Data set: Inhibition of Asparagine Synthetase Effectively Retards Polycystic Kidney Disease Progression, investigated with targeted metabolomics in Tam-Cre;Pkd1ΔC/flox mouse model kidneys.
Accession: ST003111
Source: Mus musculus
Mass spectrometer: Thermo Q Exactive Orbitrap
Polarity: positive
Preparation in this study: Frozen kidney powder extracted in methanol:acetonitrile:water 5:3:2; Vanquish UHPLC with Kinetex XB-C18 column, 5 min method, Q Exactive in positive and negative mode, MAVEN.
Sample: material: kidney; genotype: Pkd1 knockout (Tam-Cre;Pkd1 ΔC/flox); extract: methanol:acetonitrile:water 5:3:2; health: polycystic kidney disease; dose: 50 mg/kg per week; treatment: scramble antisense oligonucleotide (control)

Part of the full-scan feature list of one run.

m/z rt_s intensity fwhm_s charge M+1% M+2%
396.332 129 6.6e4 1 - - -
551.390 129 6.1e4 2 - - -
795.573 129 5.8e4 9 - - -
387.193 130 1.3e6 1 1 22 -
393.286 130 5.6e5 1 - - -
376.259 130 2.5e5 1 - - -
398.241 130 1.9e5 1 - - -
384.323 130 1.1e5 3 - - -
432.764 130 1.0e5 5 - - -
486.364 130 8.5e4 2 - - -
350.317 130 6.4e4 2 - - -
140.082 130 1.2e6 3 - - -
838.547 130 1.5e5 1 - - -
117.066 130 1.2e5 3 - - -
152.082 130 8.5e4 2 - - -
197.103 130 7.9e4 4 - - -
432.238 130 1.1e6 1 1 25 -
458.254 130 4.3e5 1 1 39 -
437.193 130 3.9e5 1 - - -
460.269 130 3.1e5 1 1 28 -
494.254 130 2.9e5 1 1 37 -
151.112 130 1.8e5 1 - - -
594.321 130 1.3e5 1 - - -
127.112 130 7.5e4 2 - - -
177.055 130 3.8e5 1 - - -
149.023 130 3.0e5 1 - - -
223.097 130 2.4e5 1 - - -
256.300 130 1.8e5 4 - - -
177.127 130 1.4e5 2 - - -
235.133 130 1.1e5 1 - - -
330.337 131 3.4e5 2 1 34 -
295.190 131 1.8e5 1 - - -
249.206 131 1.6e5 1 - - -
271.188 131 1.3e5 1 - - -
255.196 131 1.1e5 1 - - -
317.189 131 1.7e5 2 - - -
524.277 131 1.5e5 1 1 36 -
297.242 131 9.8e4 4 - - -
227.201 131 9.8e4 2 - - -
580.342 131 8.3e4 1 - - -
606.377 131 6.8e4 3 - - -
128.082 131 5.9e4 4 - - -
764.559 131 9.2e5 14 1 50 11
412.342 131 5.2e5 2 1 27 11
791.578 131 2.9e5 28 - - -
172.170 131 2.8e5 1 - - -
772.528 131 2.6e5 10 - - -
637.469 131 1.5e5 5 2 82 -
500.277 131 1.1e5 1 - - -
90.008 131 8.8e4 2 - - -
542.426 131 8.5e4 5 - - -
331.227 131 8.3e4 1 - - -
423.199 131 7.6e4 1 - - -
639.946 131 7.4e4 3 - - -
346.332 131 7.3e4 2 - - -
790.623 131 6.8e4 8 - - -
418.243 131 6.5e4 2 - - -
162.076 131 6.4e4 9 - - -
271.227 131 6.0e4 4 - - -
298.347 131 4.7e5 2 1 24 -
318.316 131 1.3e5 2 - - -
570.321 131 1.1e5 2 - - -
398.226 131 8.3e4 6 - - -
373.295 131 5.8e4 1 - - -
455.385 132 1.9e5 1 - - -
616.463 132 9.8e4 2 - - -
391.305 132 6.7e4 1 - - -
201.127 132 6.1e4 1 - - -
297.076 132 1.4e5 2 - - -
99.014 132 1.3e5 4 - - -
498.400 132 9.5e4 5 - - -
454.374 132 9.4e4 3 - - -
586.453 132 6.3e4 5 - - -
286.310 132 1.7e5 3 - - -
201.185 132 1.1e5 2 - - -
319.058 132 1.0e5 1 - - -
459.329 132 5.9e4 5 - - -
540.437 133 8.0e4 1 - - -
690.434 133 7.7e4 3 - - -
666.434 133 1.8e5 3 1 41 -
284.168 133 1.5e5 2 - - -
371.327 133 1.2e6 2 1 19 -
256.227 133 1.1e5 2 - - -
410.348 133 8.2e4 4 - - -
110.071 133 1.6e6 5 - - -
101.071 133 1.1e6 5 - - -
76.039 133 3.7e5 1 - - -
212.201 133 2.7e5 1 - - -
356.352 133 2.7e5 2 1 27 -
87.055 133 2.0e5 6 - - -
174.090 133 8.8e4 5 - - -
588.432 133 7.8e4 1 - - -
114.066 133 7.1e4 5 - - -
349.295 133 6.0e4 4 - - -
390.337 133 5.8e4 1 - - -
426.218 133 5.8e4 9 - - -
242.284 134 1.3e6 3 1 19 -
101.035 134 8.4e5 3 - - -
444.368 134 5.4e5 3 1 25 -
191.143 134 2.7e5 1 - - -
